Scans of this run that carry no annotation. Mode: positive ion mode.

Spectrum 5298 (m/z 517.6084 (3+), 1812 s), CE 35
435.781/41.9
445.821/17.7
451.813/7.8
457.728/18.7
463.663/19.6
489.917/8.0
493.920/7.2
499.880/18.6
505.155/7.3
505.767/100.0
646.514/5.3
652.975/5.4
677.167/9.1
686.072/19.2
695.181/10.7

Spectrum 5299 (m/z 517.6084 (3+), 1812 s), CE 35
403.573/4.1
435.826/31.2
445.925/13.0
451.833/9.0
457.633/7.0
458.275/7.5
463.941/8.9
489.950/5.6
499.817/6.2
505.866/100.0
646.568/6.4
677.157/11.6
686.204/7.0
695.300/9.8

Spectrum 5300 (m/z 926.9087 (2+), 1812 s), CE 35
636.407/89.1
702.743/32.2
782.266/68.4
830.772/74.2
846.420/47.8
884.721/41.4
905.345/68.5
906.422/100.0
1109.504/85.1
1110.264/60.6
1271.488/36.3
1400.529/68.3
1401.630/82.6
1562.717/74.9
1563.798/45.0
1756.842/39.4
1800.287/77.6
1807.730/52.1

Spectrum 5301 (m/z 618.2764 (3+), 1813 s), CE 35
527.426/31.3
537.075/33.1
563.865/29.5
572.648/65.0
573.251/35.6
585.344/38.8
595.785/39.0
599.448/42.2
600.129/45.6
601.071/32.0
602.254/37.1
605.469/65.2
608.868/53.8
634.818/30.2
741.358/35.8
1270.506/42.9
1684.058/100.0
1800.803/30.1

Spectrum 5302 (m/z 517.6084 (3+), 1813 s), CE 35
403.534/6.7
435.971/40.1
445.932/18.0
451.820/9.4
452.503/4.7
457.878/28.3
463.922/15.8
489.958/6.6
500.082/18.7
505.306/8.3
505.916/100.0
640.529/6.0
646.655/8.2
653.186/4.3
668.294/5.2
677.205/12.0
685.955/5.7
695.160/7.1

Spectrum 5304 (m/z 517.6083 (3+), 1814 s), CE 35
403.475/7.6
435.933/33.1
445.884/19.1
451.936/13.5
457.777/14.1
463.810/10.8
489.750/5.8
499.867/11.0
505.879/100.0
646.509/4.7
677.271/8.1
686.104/12.2
695.281/7.4

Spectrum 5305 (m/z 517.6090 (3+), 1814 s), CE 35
403.435/5.1
435.800/36.8
445.856/15.8
451.697/12.2
457.778/17.7
463.814/9.4
489.755/5.8
493.817/6.4
499.843/13.4
505.748/100.0
668.167/5.7
676.971/11.1
685.923/8.3
695.069/5.7

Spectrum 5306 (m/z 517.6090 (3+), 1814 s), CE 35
403.646/6.7
435.824/33.2
445.978/16.6
451.854/9.7
457.816/14.6
463.961/11.2
500.017/11.0
505.841/100.0
640.675/4.6
646.669/7.3
677.557/5.0
685.999/7.3
686.711/4.6
695.019/6.2
695.755/5.7

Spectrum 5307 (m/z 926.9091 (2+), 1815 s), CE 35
781.983/69.5
862.186/28.2
874.525/43.5
881.935/35.4
905.351/67.7
906.181/56.8
907.270/59.1
910.653/27.4
916.247/34.8
949.554/28.1
1110.494/100.0
1271.189/30.7
1272.447/36.0
1400.839/45.8
1401.680/43.9
1563.269/29.5
1734.277/97.2
1847.802/48.1

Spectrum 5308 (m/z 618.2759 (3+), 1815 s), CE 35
274.118/33.2
291.932/21.6
446.622/23.7
554.132/57.7
573.083/71.5
578.026/44.8
582.758/43.3
600.539/31.7
604.929/61.3
606.778/51.3
608.346/29.0
700.413/29.1
767.161/21.5
772.919/30.4
781.216/98.0
885.794/27.1
905.604/46.7
1775.274/100.0

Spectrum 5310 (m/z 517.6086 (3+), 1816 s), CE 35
403.410/10.1
435.845/42.4
445.792/22.0
451.783/15.6
457.816/23.1
463.824/11.3
489.915/10.3
499.867/15.4
505.739/100.0
614.140/4.6
653.170/6.6
677.246/10.4
685.934/6.7
686.629/5.4
695.208/8.9

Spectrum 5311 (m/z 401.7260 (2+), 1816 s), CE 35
244.105/45.0
299.206/65.3
392.658/9.0
504.356/100.0
559.393/82.2
603.373/5.7
656.470/10.6

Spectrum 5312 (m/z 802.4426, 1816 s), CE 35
244.042/25.0
444.390/6.1
460.417/8.7
504.342/100.0
541.310/4.3
559.437/76.8
603.372/20.9
640.081/4.3
656.495/6.0
784.638/16.7
785.485/18.4
788.779/4.0

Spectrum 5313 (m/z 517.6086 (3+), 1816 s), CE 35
403.480/4.2
435.937/42.9
445.850/16.1
451.862/16.6
457.894/22.0
463.801/19.7
489.827/5.3
494.045/4.9
499.888/13.3
505.895/100.0
640.645/6.4
646.791/7.8
677.230/12.8
686.367/13.1
695.269/8.7

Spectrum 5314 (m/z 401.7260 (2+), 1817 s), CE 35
244.195/43.1
245.208/6.8
281.171/4.4
299.212/73.3
300.294/11.8
392.780/8.2
393.444/6.8
504.315/100.0
505.348/21.1
559.409/82.9
560.498/22.7
603.454/4.0
656.427/8.8

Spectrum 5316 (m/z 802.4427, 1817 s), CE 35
244.183/32.3
281.169/10.1
407.312/5.5
460.326/6.4
504.289/100.0
541.422/9.0
559.491/61.4
603.466/16.0
656.296/6.8
784.429/14.4
785.565/20.6
788.776/4.6

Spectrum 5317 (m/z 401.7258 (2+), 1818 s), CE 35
244.213/41.9
299.214/76.6
378.491/4.9
504.255/100.0
559.358/95.5
656.527/13.9

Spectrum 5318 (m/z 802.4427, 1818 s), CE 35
244.188/40.9
396.424/4.7
407.260/4.2
460.342/7.2
504.295/100.0
505.337/21.4
541.348/8.8
559.446/70.1
560.394/24.0
603.456/16.3
604.373/7.4
656.704/4.1
784.673/13.8
785.608/23.6
786.608/5.3

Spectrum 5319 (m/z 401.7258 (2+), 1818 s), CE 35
244.153/46.7
245.200/5.3
281.291/5.0
299.201/72.2
300.265/6.3
393.502/9.2
504.279/100.0
505.383/23.0
559.388/79.5
560.427/26.3
603.429/6.3
656.364/10.5
657.413/4.0

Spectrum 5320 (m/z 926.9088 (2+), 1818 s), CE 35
291.988/28.7
555.455/21.4
700.991/25.7
723.967/29.9
726.441/21.8
782.227/40.6
846.932/40.8
861.709/47.2
905.999/23.5
906.716/37.8
907.404/100.0
914.421/33.5
1109.408/27.6
1110.555/31.6
1272.684/22.9
1400.489/34.7
1401.520/80.4
1795.245/29.3

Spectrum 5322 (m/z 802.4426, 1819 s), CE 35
244.162/30.6
281.233/4.8
460.330/6.4
504.337/100.0
541.363/8.9
559.475/67.3
603.439/15.8
656.474/7.5
674.422/9.4
784.692/16.2
785.580/19.2

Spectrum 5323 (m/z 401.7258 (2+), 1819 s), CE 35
244.123/49.4
299.211/70.2
392.912/8.1
504.352/100.0
559.398/86.9
656.484/11.1

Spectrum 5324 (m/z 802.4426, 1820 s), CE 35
244.089/42.6
245.177/5.9
407.254/4.6
444.410/4.6
460.363/6.3
504.315/100.0
505.322/23.8
541.401/12.1
542.352/4.7
559.343/78.0
560.398/23.4
603.347/15.3
656.583/6.3
674.382/7.8
784.487/8.2
785.437/22.6
786.532/10.2

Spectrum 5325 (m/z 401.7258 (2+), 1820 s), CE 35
244.110/47.2
245.224/4.2
281.264/4.5
299.220/76.5
300.263/9.6
393.061/9.4
504.263/100.0
505.412/22.2
559.365/80.2
560.372/27.9
656.412/12.1

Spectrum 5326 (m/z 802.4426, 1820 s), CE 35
244.115/38.3
245.239/18.5
461.371/5.1
504.291/51.8
505.280/100.0
506.326/29.0
542.457/12.3
559.453/32.6
560.427/75.6
561.490/30.7
603.421/5.7
604.365/13.9
605.224/9.6
657.455/7.2
675.446/9.3
785.670/19.5
786.566/28.8
787.548/9.9

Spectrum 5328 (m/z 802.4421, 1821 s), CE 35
244.123/37.2
245.241/4.1
460.367/7.8
504.250/100.0
505.384/24.8
541.428/9.1
542.407/5.8
559.424/69.3
560.443/19.9
603.344/13.4
656.437/4.2
674.404/6.5
784.645/12.4
785.530/20.8
786.569/10.9

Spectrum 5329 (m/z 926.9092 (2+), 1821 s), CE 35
501.380/8.3
847.056/11.0
868.942/9.1
881.601/9.4
890.000/15.7
906.686/16.0
909.553/12.5
1108.435/12.3
1399.732/8.9
1562.008/7.9
1731.469/25.5
1786.280/12.6
1791.610/52.2
1793.726/10.1
1796.894/49.1
1838.730/100.0
1840.701/39.7
1853.789/11.4

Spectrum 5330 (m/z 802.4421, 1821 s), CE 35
244.109/43.8
245.192/22.5
444.432/5.2
461.310/4.9
504.316/59.6
505.263/100.0
506.327/15.5
542.299/10.2
559.396/28.0
560.400/88.7
561.555/12.0
603.489/6.8
604.389/20.5
657.350/6.6
675.517/8.7
785.558/18.3
786.456/34.8
787.541/7.7

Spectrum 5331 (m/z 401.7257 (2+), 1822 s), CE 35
244.149/53.0
245.232/19.8
282.202/5.1
299.233/76.2
300.323/48.6
393.255/12.2
393.926/8.5
504.331/63.9
505.285/99.4
506.357/16.5
559.380/37.9
560.438/100.0
561.527/13.9
604.274/6.5
657.416/14.6

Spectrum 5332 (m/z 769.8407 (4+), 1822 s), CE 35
708.714/71.3
711.774/15.7
716.247/100.0
744.791/11.5
752.128/19.2
756.750/12.8
944.441/7.9
954.694/13.6
960.710/10.5
966.420/13.8
1748.471/7.6
1866.378/7.8
1911.720/39.9
1927.284/8.7
1948.168/8.9
1969.901/15.3
1981.233/12.5
1991.417/21.8

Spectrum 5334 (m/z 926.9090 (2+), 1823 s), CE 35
725.654/27.2
775.482/58.9
828.622/30.3
845.789/50.3
861.404/100.0
866.866/40.3
877.572/40.9
889.839/75.7
893.960/37.3
905.435/43.2
908.293/73.1
987.831/33.9
1065.433/91.7
1067.641/29.2
1128.097/36.5
1399.375/77.1
1737.538/42.9
1809.569/48.7

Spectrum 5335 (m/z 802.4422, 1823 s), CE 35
244.157/51.0
245.145/19.5
408.252/4.2
444.795/4.8
504.315/56.9
505.272/100.0
506.263/13.1
541.472/7.1
542.521/8.0
559.385/34.4
560.394/84.6
561.380/11.4
604.416/21.9
657.448/13.3
675.497/9.6
785.475/20.2
786.479/39.1
787.510/9.0

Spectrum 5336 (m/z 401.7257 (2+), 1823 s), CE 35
244.098/55.0
245.101/23.1
282.339/4.2
299.202/73.6
300.209/46.5
393.563/20.3
504.304/70.8
505.267/100.0
506.380/12.5
559.552/50.0
560.445/90.5
561.492/12.2
603.260/4.4
604.327/5.8
657.519/8.4

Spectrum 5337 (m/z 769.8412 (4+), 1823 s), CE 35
708.677/68.8
716.170/100.0
720.650/9.4
744.836/14.9
752.349/21.8
756.729/27.6
954.604/10.4
966.439/12.5
1884.230/15.7
1888.409/8.4
1935.311/9.0
1936.169/19.2
1954.521/12.5
1967.850/9.5
1976.481/21.6
1983.165/12.0
1994.697/28.7
1995.772/26.8

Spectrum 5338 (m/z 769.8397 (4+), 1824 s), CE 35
708.706/60.2
715.818/12.9
716.461/100.0
720.486/8.1
725.128/13.6
744.549/9.3
749.280/6.8
752.316/20.6
756.966/15.0
954.639/12.5
960.491/15.1
966.573/8.6
1809.747/22.6
1880.093/18.7
1951.982/8.8
1974.418/7.3
1975.738/7.3
1992.371/11.6

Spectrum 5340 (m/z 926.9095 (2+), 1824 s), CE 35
495.308/21.4
653.519/26.1
744.664/30.6
781.282/51.8
809.729/41.6
818.738/18.9
831.102/20.9
832.501/18.7
889.017/20.8
905.296/50.7
908.618/100.0
915.485/39.6
1031.781/36.7
1058.228/41.3
1062.150/24.3
1108.428/71.2
1787.086/71.9
1832.786/31.2

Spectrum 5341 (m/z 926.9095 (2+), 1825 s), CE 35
274.152/14.5
292.099/17.8
554.760/15.3
635.642/13.2
657.309/9.7
700.306/28.9
722.744/11.9
781.211/77.3
845.595/18.4
872.562/12.0
905.465/100.0
913.515/13.7
948.241/14.5
1108.492/55.4
1270.396/56.9
1399.586/98.0
1561.071/12.5
1561.716/48.1

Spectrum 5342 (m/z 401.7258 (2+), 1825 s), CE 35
244.151/54.5
245.232/21.1
281.137/4.6
282.223/4.6
299.178/74.7
300.307/42.7
393.505/11.8
504.265/54.3
505.283/100.0
506.383/11.1
559.401/42.7
560.403/97.7
561.550/11.2
604.441/4.1
656.715/5.1
657.495/13.3

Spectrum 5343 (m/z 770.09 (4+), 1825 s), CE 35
708.700/79.5
716.156/100.0
720.434/17.8
725.126/15.3
729.630/8.4
744.606/22.0
749.300/8.0
752.211/40.5
756.626/39.6
918.602/6.1
954.351/10.8
960.457/22.4
966.559/12.9
972.554/8.8
1932.391/6.9
1948.253/16.5
1966.920/19.8
1967.937/5.7

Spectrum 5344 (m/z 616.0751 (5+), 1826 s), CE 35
566.279/12.7
598.200/14.8
602.012/36.5
604.119/15.7
605.616/26.9
698.532/19.1
708.291/20.0
716.252/19.8
719.424/25.3
720.677/32.4
723.957/38.5
725.128/75.2
728.494/58.3
729.628/70.0
732.948/71.8
1869.478/100.0
1938.257/43.1
1994.850/46.4

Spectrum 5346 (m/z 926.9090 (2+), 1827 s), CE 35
292.130/9.4
635.765/11.9
657.241/9.9
700.336/21.1
713.839/21.0
722.823/24.3
772.354/12.5
781.158/59.7
788.520/8.9
868.306/10.8
905.421/65.0
1108.368/63.1
1270.302/35.2
1399.495/100.0
1561.478/66.8
1716.272/22.0
1788.031/18.9
1841.765/28.1

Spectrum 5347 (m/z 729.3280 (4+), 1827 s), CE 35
684.488/6.0
708.719/67.8
709.549/4.2
711.629/6.3
716.216/100.0
1940.761/4.4
1949.358/9.8

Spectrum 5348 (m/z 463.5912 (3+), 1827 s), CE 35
403.624/5.5
409.820/5.8
435.819/36.9
445.876/25.2
451.819/100.0

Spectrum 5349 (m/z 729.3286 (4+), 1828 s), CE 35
684.439/7.5
708.802/65.2
711.895/7.1
716.284/100.0

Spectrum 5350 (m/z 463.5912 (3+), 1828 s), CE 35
403.583/4.6
409.709/4.7
435.910/31.1
445.971/19.0
451.923/100.0

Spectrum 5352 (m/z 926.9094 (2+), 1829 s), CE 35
274.072/14.0
292.129/22.0
495.302/12.7
554.865/13.2
700.134/29.1
722.695/20.6
772.428/12.8
781.253/72.3
845.890/16.8
859.264/21.3
868.429/14.2
905.490/100.0
948.209/26.8
1107.946/13.4
1108.562/59.7
1270.374/74.0
1399.560/93.5
1561.582/64.3

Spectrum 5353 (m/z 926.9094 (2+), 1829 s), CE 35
554.778/19.0
636.316/20.0
657.149/33.8
700.387/53.8
781.043/42.0
781.769/41.9
846.045/15.4
868.439/25.1
905.388/100.0
906.420/51.4
1108.440/19.7
1109.391/82.4
1270.339/54.1
1271.440/31.9
1399.384/48.7
1400.347/67.8
1561.421/59.4
1562.584/36.1

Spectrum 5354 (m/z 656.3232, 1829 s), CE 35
411.247/13.9
472.369/25.5
496.319/7.6
506.335/14.1
524.335/100.0
569.471/7.6
638.836/10.8
639.517/14.8
644.713/5.2

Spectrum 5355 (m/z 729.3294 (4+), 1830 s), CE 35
684.524/15.8
689.289/5.6
708.751/76.9
711.800/11.3
716.191/100.0
716.944/9.5
876.917/4.4
904.943/5.7
910.954/4.8
1913.271/6.5
1966.629/5.1
1986.755/7.6
1990.201/4.6

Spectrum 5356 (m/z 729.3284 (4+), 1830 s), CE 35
684.207/11.4
708.802/70.2
711.520/4.5
716.289/100.0
1889.303/4.1
1948.190/9.2
1966.130/8.4
1995.349/4.2
1998.726/13.3

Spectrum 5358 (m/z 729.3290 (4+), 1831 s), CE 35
684.278/9.2
689.287/4.9
708.723/76.2
711.763/6.5
716.192/100.0
717.003/5.7
720.624/5.0

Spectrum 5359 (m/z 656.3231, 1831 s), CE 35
340.264/5.0
411.257/10.5
472.314/21.7
496.354/6.6
506.360/14.7
524.348/100.0
569.400/5.9
638.338/10.5
639.420/18.3

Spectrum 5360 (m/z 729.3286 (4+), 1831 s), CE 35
684.500/13.5
708.761/65.2
711.529/8.6
716.309/100.0
1919.829/6.1
1954.425/26.8
1997.620/9.5

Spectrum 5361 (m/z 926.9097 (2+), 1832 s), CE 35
454.161/18.4
635.321/18.3
700.644/26.2
772.942/23.1
781.727/100.0
846.054/31.8
885.159/23.6
905.623/69.2
906.475/65.1
1108.356/23.4
1109.417/90.9
1270.502/29.2
1271.360/49.4
1399.743/91.8
1400.568/58.5
1562.447/67.6
1695.891/39.6
1790.038/52.5

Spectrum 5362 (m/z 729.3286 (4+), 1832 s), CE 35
684.251/9.3
692.163/9.2
708.633/72.1
711.655/8.8
716.102/100.0
1926.939/5.8
1986.896/15.0
1988.510/4.2
1993.857/8.4
1998.927/7.7

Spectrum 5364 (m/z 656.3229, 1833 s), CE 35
411.342/9.3
472.351/21.9
496.332/7.0
506.322/10.3
524.338/100.0
638.666/8.5
639.414/12.6

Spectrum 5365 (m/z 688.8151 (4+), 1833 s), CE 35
626.620/11.2
647.734/27.7
652.018/41.1
673.812/11.3
675.755/9.6
680.402/49.8
768.943/24.4
769.676/12.6
829.227/27.3
835.159/47.1
836.087/8.1
862.944/41.0
868.997/100.0
1865.051/10.0
1960.178/12.2
1961.423/33.2
1982.852/10.9
1993.910/23.1

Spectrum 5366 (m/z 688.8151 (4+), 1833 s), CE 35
626.674/11.4
640.770/8.9
643.051/8.2
647.574/18.2
651.946/42.0
673.638/19.0
675.943/12.5
680.164/42.6
769.181/32.0
829.201/22.6
835.250/53.8
862.849/37.7
868.846/100.0
1921.836/8.1
1923.198/9.2
1931.938/25.6
1991.759/24.6
1997.472/8.0

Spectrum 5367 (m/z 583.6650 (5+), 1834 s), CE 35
569.621/24.0
570.819/22.9
571.473/17.6
573.283/53.9
667.061/26.4
679.291/31.6
683.513/36.8
687.987/90.3
690.354/28.7
692.521/100.0
696.343/56.2
697.130/41.4
1932.362/25.0
1939.352/22.7
1940.357/20.0
1946.740/66.7
1966.391/30.7
1976.189/17.9

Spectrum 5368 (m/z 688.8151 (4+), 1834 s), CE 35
451.456/15.7
647.533/37.7
652.082/57.8
673.633/16.7
680.208/73.1
768.790/38.0
769.640/20.2
835.164/70.6
835.961/17.4
862.872/39.7
863.769/14.8
868.740/100.0
869.364/36.5
1899.656/23.4
1902.890/14.6
1920.491/18.0
1923.662/15.9
1973.859/42.9

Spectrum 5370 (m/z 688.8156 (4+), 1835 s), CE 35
647.867/8.5
652.035/24.3
673.879/11.1
680.323/32.6
768.909/24.6
769.636/11.7
829.209/13.5
835.220/31.7
862.950/19.5
863.635/8.7
868.941/68.4
874.752/8.4
875.629/8.3
1883.761/10.8
1944.586/13.9
1956.944/11.0
1978.851/14.9
1989.671/100.0

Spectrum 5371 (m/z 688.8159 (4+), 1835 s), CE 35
643.256/10.3
647.685/21.0
652.001/34.9
673.897/12.7
676.068/8.2
680.226/44.0
762.947/7.7
768.604/14.7
769.359/22.3
795.867/7.3
829.171/17.5
835.085/42.1
835.816/18.3
863.193/32.9
868.998/100.0
1968.767/23.1
1972.428/10.3
1997.347/7.0

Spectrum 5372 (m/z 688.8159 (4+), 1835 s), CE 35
640.725/7.2
642.963/13.0
647.519/22.2
652.021/37.1
673.648/9.9
680.228/47.8
768.927/38.5
829.088/8.8
835.245/64.1
848.000/6.7
854.162/7.0
862.870/45.6
868.809/100.0
874.641/8.2
1846.106/29.4
1917.298/11.7
1941.702/21.9
1990.650/10.6

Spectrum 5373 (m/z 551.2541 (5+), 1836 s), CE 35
518.263/4.8
539.401/10.3
541.994/8.3
626.660/10.1
647.438/20.1
651.977/100.0
1908.412/8.6
1913.267/4.3
1915.195/5.7

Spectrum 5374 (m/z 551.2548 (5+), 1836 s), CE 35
539.341/15.3
542.073/8.9
544.539/6.5
626.809/8.2
647.490/16.7
652.047/100.0
1943.549/4.5
1959.951/7.0
1986.314/13.1
1997.982/6.3

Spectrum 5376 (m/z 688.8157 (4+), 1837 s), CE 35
642.985/9.2
647.474/18.8
652.072/41.2
673.973/14.3
680.365/52.7
768.700/16.8
769.425/14.2
828.911/10.5
829.549/14.1
834.772/12.7
835.534/42.4
863.019/46.3
868.873/100.0
874.869/10.3
1937.911/37.7
1955.344/13.9
1974.157/14.8
1986.297/12.1

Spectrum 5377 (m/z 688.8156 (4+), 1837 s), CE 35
647.449/26.4
651.832/25.2
652.596/26.9
680.241/70.7
768.648/35.1
769.340/26.3
829.237/18.5
835.109/46.6
835.726/27.5
862.810/21.2
863.659/21.3
868.744/100.0
869.522/63.6
1877.776/15.9
1917.217/31.9
1979.706/18.2
1993.688/36.3
1994.830/16.6

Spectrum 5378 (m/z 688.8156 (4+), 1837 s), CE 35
451.310/11.2
626.718/10.2
642.947/12.8
647.451/34.5
651.929/32.3
673.685/16.3
675.882/13.1
680.309/42.7
768.961/37.3
829.217/23.0
835.145/63.2
862.872/33.8
868.843/100.0
1817.088/11.0
1958.989/20.5
1963.016/32.0
1972.520/10.0
1989.797/20.4

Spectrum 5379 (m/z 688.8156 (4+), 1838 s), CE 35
647.345/17.7
648.056/9.3
652.138/30.0
673.685/14.6
675.954/11.1
678.394/10.0
680.335/48.1
768.886/31.2
769.765/9.3
828.997/9.7
835.247/64.9
862.947/27.6
868.989/100.0
1933.620/9.2
1963.949/17.0
1970.426/48.2
1996.935/21.8
1999.265/19.6

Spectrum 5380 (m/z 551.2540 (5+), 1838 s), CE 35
539.156/17.4
542.015/5.9
626.753/7.7
647.480/18.2
651.960/100.0
1916.109/8.7
1967.471/5.0
1975.926/4.2
1997.660/6.8

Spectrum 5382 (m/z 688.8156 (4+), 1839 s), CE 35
626.685/13.1
647.284/12.4
647.899/17.3
652.114/51.5
673.844/18.6
680.152/64.9
680.948/18.6
768.843/46.9
769.549/19.7
829.170/30.2
835.209/63.8
836.143/14.2
862.882/37.0
863.735/16.5
868.525/33.8
869.283/100.0
1962.022/38.0
1977.395/21.8

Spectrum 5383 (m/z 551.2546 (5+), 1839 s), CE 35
538.894/6.7
539.512/14.2
541.995/7.5
544.406/5.0
626.806/9.3
647.441/17.7
651.995/100.0
1897.438/9.8
1987.591/9.4
1992.561/6.0
1995.188/4.5
1996.451/17.3
1999.080/5.8

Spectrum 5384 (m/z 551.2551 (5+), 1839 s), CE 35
539.445/14.2
542.126/5.4
544.474/6.6
626.891/5.4
647.376/16.3
647.978/4.4
652.035/100.0
1911.984/6.4

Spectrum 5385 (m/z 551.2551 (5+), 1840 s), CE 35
538.386/4.9
539.253/14.4
541.986/6.5
626.673/7.0
647.402/23.8
651.916/100.0
1975.221/9.6
1986.756/12.1

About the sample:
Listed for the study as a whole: food metagenome, blank sample
MS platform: LTQ-FT (Thermo Fisher Scientific)
Sample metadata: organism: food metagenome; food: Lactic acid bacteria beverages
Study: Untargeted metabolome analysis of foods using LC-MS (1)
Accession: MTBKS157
